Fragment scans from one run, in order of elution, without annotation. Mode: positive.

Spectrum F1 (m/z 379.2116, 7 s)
149.0130 8
154.9237 6
172.9331 14
196.9302 7
214.9408 100
217.0051 5
232.9494 21
256.9501 25
256.9833 8
258.9404 26
274.9609 9
274.9967 10
276.9377 9
318.9776 11

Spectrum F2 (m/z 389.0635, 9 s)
116.9677 35
134.9784 7
152.9907 4
195.0356 100
329.0016 3
371.0548 17
389.0649 7

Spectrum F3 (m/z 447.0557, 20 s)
156.0247 12
172.0190 12
173.0263 13
184.0533 8
212.0722 13
214.0258 9
225.0796 16
227.0944 20
256.0586 13
271.0819 40
300.0464 19
315.0697 100
359.0561 46
403.0448 37

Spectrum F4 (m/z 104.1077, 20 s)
58.0643 76
59.0727 9
60.0804 100

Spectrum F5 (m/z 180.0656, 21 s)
51.0253 4
53.0422 3
77.0401 50
80.9492 6
105.0337 100
162.0553 2
180.0665 15

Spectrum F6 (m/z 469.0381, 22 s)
112.8958 100
114.8934 97
246.7796 20
262.7591 22
270.8300 30
272.8254 28
288.8004 22
294.8712 63
296.8721 28
318.7198 20
320.7206 21
334.6949 19
336.6935 38
370.8055 18

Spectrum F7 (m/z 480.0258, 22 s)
112.8944 74
114.8906 50
201.9364 100
248.9445 24
294.8741 19
299.9022 19
310.8409 26
320.7180 95
322.7119 50
323.9398 47
335.8233 41
338.6868 27
381.9156 88
480.0258 25

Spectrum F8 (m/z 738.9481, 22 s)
112.8955 50
270.8262 36
286.8029 37
292.8764 44
294.8719 59
310.8498 39
336.6838 31
362.7344 37
444.7343 55
466.7811 28
468.7748 37
542.7101 100
558.6894 40
640.6888 100

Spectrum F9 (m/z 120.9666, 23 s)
59.0732 12
61.0430 6
61.0579 5
61.0674 31
63.9977 12
79.0223 15
79.9914 23
80.0266 11
103.0948 38
120.9664 100

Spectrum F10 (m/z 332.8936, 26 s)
136.9405 100
234.9165 80
332.8970 19

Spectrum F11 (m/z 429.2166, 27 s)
136.9354 4
166.9486 6
248.9388 10
270.9419 6
270.9536 3
327.1529 4
330.9550 11
331.0730 6
341.1547 3
368.9272 4
399.1701 3
400.1802 3
411.0950 4
429.2172 100

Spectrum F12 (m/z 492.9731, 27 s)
114.8908 5
171.0704 11
173.0644 11
176.8761 6
269.0475 8
302.0397 5
312.8407 6
334.8092 4
358.9878 5
379.0150 5
381.0079 21
383.0080 5
394.8995 8
492.9780 100

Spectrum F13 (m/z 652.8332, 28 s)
112.8898 10
114.8915 10
265.1056 5
266.0678 100
292.8797 31
340.1571 6
425.1312 81
425.1518 47
592.6822 30

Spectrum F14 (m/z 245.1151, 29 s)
55.0550 1
77.0422 1
78.0497 1
85.0392 1
92.0636 1
103.0555 2
104.0627 12
120.0595 1
167.0151 1
187.0216 26
204.0483 30
228.1973 1
245.1150 100

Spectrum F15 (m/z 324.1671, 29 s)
87.0434 3
113.0581 2
246.1476 2
250.1800 13
251.1839 6
307.1862 4
307.2407 4
324.1666 100

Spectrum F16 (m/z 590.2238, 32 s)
105.0705 19
121.0641 10
187.0213 8
204.0504 20
267.1236 12
387.1811 72
426.1367 13
455.0859 12
530.0262 18
530.1124 9
553.9774 9
573.1550 8
573.1807 14
590.2213 100

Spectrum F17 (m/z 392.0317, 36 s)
149.0245 3
224.9743 5
271.9413 12
374.2444 100
375.2492 41
376.2638 33

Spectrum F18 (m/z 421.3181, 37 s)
112.1129 4
209.1296 4
292.2018 4
293.1891 4
302.1775 2
302.1951 4
303.2048 5
320.2343 4
330.2226 4
337.2345 3
376.2593 100
404.2886 75
421.3185 43

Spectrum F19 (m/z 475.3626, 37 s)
59.0627 21
60.0629 5
100.1137 9
292.2051 3
293.1837 4
302.1906 8
355.2204 2
373.0829 2
376.2594 96
415.2099 14
458.0604 7
475.3625 100

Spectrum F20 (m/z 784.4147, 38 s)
376.2580 20
393.2868 20
398.2422 100
408.2931 3
408.3044 2
409.2889 3
414.2146 2
767.4997 5
784.4089 6

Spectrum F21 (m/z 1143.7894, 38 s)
376.2603 58
393.2867 100
751.5119 28
768.5377 74
1143.7917 16

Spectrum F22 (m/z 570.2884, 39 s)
116.9685 11
134.9774 3
195.0363 100
376.2576 6
510.1570 2
570.2869 87

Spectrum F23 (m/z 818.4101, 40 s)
105.0718 4
119.0870 13
135.0786 5
267.1242 3
281.1432 11
387.1850 21
397.1880 2
404.1972 11
404.2157 3
415.2117 100
432.2393 47
434.3165 3
443.2759 5
818.4075 28

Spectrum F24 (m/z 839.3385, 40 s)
425.1364 22
453.1658 100
839.3418 10

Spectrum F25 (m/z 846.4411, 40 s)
119.0869 12
135.0820 3
281.1418 5
397.2052 3
415.2116 100
432.2372 44
846.4362 23

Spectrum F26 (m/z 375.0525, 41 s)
256.9600 54
256.9698 50
274.1566 19
275.1681 56
289.1729 38
290.1882 38
314.9774 45
314.9908 100
318.1785 30
332.9267 10
332.9949 41
359.2334 21
360.2211 53

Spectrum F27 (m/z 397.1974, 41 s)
119.0862 39
149.0267 7
150.0280 21
216.9501 54
234.9561 18
256.9619 37
256.9781 14
274.9751 10
336.9016 16
379.2692 65
380.2686 100

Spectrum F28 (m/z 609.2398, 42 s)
116.9689 12
134.9793 2
195.0363 100
414.2206 4
415.2192 8
489.0095 3
609.2402 42

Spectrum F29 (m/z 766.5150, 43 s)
374.2437 16
376.2609 100
393.2888 64
749.4899 15
766.5219 10

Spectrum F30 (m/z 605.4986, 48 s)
230.2473 100
485.0096 12
503.0233 5
545.0280 3
545.0690 3
545.2310 2
563.0679 2
605.4969 83

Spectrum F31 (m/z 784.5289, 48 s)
308.1984 3
374.2443 3
376.2596 100
392.2542 33
393.2861 67
394.2738 2
409.2805 3
767.5065 11
784.5341 19

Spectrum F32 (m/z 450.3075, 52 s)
59.0634 9
98.9851 16
208.9529 9
210.9514 15
212.9503 2
318.9213 2
320.9208 16
322.9153 15
432.8853 96
450.3040 100

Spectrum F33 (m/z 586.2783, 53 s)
116.9688 9
134.9738 4
184.0783 3
195.0359 100
374.2383 3
392.2471 5
434.2577 4
478.3135 15
549.9268 3
586.2822 100

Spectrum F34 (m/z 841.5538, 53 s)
409.2831 7
450.3103 85
466.3681 2
499.1903 4
716.9427 5
824.5362 12
841.5609 100

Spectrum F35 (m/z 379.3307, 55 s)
59.0639 3
123.1163 7
214.9527 16
218.1361 4
232.9647 4
236.1634 7
240.1988 4
256.9651 5
258.9506 10
292.2012 24
306.2436 24
318.9948 3
362.2828 49
379.3328 100

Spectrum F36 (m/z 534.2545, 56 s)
59.0635 18
123.0800 1
177.1181 2
391.9653 2
414.2057 3
474.1583 4
474.1829 4
515.9956 4
534.2582 100

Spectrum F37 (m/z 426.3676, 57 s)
59.0636 64
101.0623 9
217.1436 13
409.3206 34
426.3658 100

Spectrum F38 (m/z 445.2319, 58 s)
59.0621 31
195.0292 3
313.0996 4
357.0643 9
428.2878 2
428.3053 14
445.2372 100

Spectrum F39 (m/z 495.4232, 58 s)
59.0632 22
116.9661 2
312.9385 6
331.1634 10
374.9433 20
375.1420 4
392.2267 6
394.2347 16
437.3857 46
478.1877 28
478.1997 12
478.2216 5
480.3238 9
495.4274 100

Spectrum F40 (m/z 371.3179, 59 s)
59.0625 63
81.0731 4
116.9705 5
195.0354 16
232.9822 9
268.2622 100
293.0039 3
308.2588 4
310.9967 3
311.0264 7
311.2507 3
328.9943 13
353.3233 9
354.2577 3

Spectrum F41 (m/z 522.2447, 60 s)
83.0507 3
105.0718 25
111.0426 4
119.0496 6
129.0534 11
265.1073 12
337.0158 3
359.2572 9
385.1623 11
393.0878 26
449.1495 24
449.1685 7
479.2281 8
505.2184 100

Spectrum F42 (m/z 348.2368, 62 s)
57.0730 21
85.0677 9
113.0587 28
123.0815 6
141.0897 13
183.1093 14
257.1701 20
267.1550 9
285.1734 99
313.1997 23
313.2821 6
330.9967 6
331.2779 19
348.2413 100

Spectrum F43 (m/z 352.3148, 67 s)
59.0674 7
71.0879 5
89.0580 7
95.0892 6
121.0977 16
195.1234 51
232.9909 9
250.9964 28
293.0071 22
317.2143 14
317.2696 14
334.2869 18
335.2131 32
335.2804 100

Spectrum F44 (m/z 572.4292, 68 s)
212.2374 4
268.0822 16
269.0841 8
270.0761 15
270.0933 2
274.2751 2
460.2263 5
462.2127 6
494.0161 3
511.9627 3
554.1609 3
555.1638 100
555.3889 4
555.4156 5

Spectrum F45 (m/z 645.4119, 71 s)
59.0628 11
104.1077 4
195.0318 6
367.2316 7
376.2601 4
451.2772 2
451.2982 2
451.3536 3
524.3677 4
526.2535 4
541.1352 2
541.1779 2
583.2905 25
645.4037 100

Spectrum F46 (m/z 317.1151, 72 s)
98.9759 2
111.1184 3
174.0313 5
174.0401 9
175.0388 11
189.0505 2
196.9247 7
196.9513 7
196.9832 5
256.9652 32
274.9821 4
282.2544 6
300.2604 3
317.1136 100

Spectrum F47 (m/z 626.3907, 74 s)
184.0734 16
503.1915 3
550.3322 3
568.3388 100
626.3931 10

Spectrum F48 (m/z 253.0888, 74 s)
59.0631 42
88.9377 4
114.9528 3
116.9687 72
134.9793 5
152.9882 2
195.0363 100
253.0905 11

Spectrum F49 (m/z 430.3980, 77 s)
59.0633 74
85.0301 4
195.0351 9
236.1600 4
290.1927 9
384.3331 13
412.2469 11
413.2918 36
430.4014 100

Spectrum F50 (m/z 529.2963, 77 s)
67.0570 4
386.2793 62
387.2826 26
388.2680 15
388.2878 23
389.0594 21
411.1072 11
451.1297 33
511.2716 12
511.2899 12
512.2366 6
529.2928 100

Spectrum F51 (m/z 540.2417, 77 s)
179.9805 7
180.9494 2
287.0708 3
343.1989 9
385.2785 4
405.1465 13
445.1778 7
479.1902 60
482.3195 2
497.1968 13
497.2212 7
523.1140 3
523.2194 31
540.2435 100

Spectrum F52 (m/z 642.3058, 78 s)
104.1087 4
343.1892 16
361.2714 9
372.0607 4
390.0615 4
448.3388 7
479.1775 4
502.2846 5
502.3116 3
503.1809 5
526.2489 3
526.2678 12
582.2840 41
642.3018 100

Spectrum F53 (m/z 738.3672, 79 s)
184.0719 11
526.3289 6
544.3390 100
616.1572 4
678.1931 8
738.3694 19

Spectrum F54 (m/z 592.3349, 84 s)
59.0644 1
133.0849 1
146.9823 2
387.2825 2
387.3035 1
398.2399 3
398.3244 1
409.2692 2
495.1584 1
533.2605 27
533.3460 2
534.3558 5
575.4067 6
592.3322 100

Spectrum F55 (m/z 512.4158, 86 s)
89.0613 8
116.9727 3
133.0857 16
177.1139 15
195.0353 10
221.1334 14
232.9875 1
327.1993 44
327.2882 7
348.1999 12
495.2285 60
495.3904 14
512.4117 100

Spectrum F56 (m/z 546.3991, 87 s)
89.0604 4
133.0849 6
165.0904 3
177.1128 3
184.0731 52
247.2039 5
291.2300 9
335.2589 3
403.2308 11
528.3449 4
529.1921 9
529.3713 44
544.6263 3
546.3962 100

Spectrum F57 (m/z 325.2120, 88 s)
71.0892 3
98.9769 5
124.1097 11
138.1341 4
208.1773 8
220.9650 8
223.1431 35
226.1793 3
267.1593 3
285.1740 3
308.2548 46
308.2850 5
325.2084 100

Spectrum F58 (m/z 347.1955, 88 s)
59.0652 2
330.2167 4
347.1961 100

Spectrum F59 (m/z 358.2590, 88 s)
98.9752 6
152.0652 6
167.0844 6
228.0923 7
229.0440 9
253.1425 5
256.9646 24
274.9710 6
281.2101 7
300.2859 5
309.2055 20
341.0928 100
341.2527 6
341.2945 6

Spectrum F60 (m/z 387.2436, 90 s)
59.0650 4
195.0339 8
264.2018 3
267.1632 100
284.2437 3
285.1744 57
303.1832 6
327.0720 8
327.1846 33
334.2855 5
345.1914 11
352.3007 12
369.0215 4
370.1300 10

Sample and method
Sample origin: Mus musculus
Method: positive ion mode
Genotype: db/db diabetic
Material: Kidney
Health: diabetic
Title: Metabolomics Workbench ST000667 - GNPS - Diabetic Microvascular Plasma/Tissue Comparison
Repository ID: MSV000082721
